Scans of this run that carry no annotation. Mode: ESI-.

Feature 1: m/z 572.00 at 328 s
# TALL
572.000

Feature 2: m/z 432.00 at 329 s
# TALL
432.000

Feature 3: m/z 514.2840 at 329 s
# TALL
514.284

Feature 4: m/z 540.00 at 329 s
# TALL
540.000

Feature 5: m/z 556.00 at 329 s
# TALL
556.000

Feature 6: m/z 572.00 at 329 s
# TALL
572.000

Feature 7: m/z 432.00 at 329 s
# TALL
432.000

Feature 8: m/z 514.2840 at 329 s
# TALL
514.284

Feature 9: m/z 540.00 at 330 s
# TALL
540.000

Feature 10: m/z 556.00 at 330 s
# TALL
556.000

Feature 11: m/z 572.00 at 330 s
# TALL
572.000

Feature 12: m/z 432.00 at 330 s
# TALL
432.000

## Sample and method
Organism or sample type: Mus musculus
Mass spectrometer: Thermo TSQ Quantiva
Run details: material: Gallbladder; treatment: choline-deficient high-fat diet (CDAHFD) for 8 weeks; method: bile acid analysis, targeted LC-MS; genotype: liver-specific TCF7L2 DNA-binding domain deletion (Hep-TCF7L2 delta DBD)
Title: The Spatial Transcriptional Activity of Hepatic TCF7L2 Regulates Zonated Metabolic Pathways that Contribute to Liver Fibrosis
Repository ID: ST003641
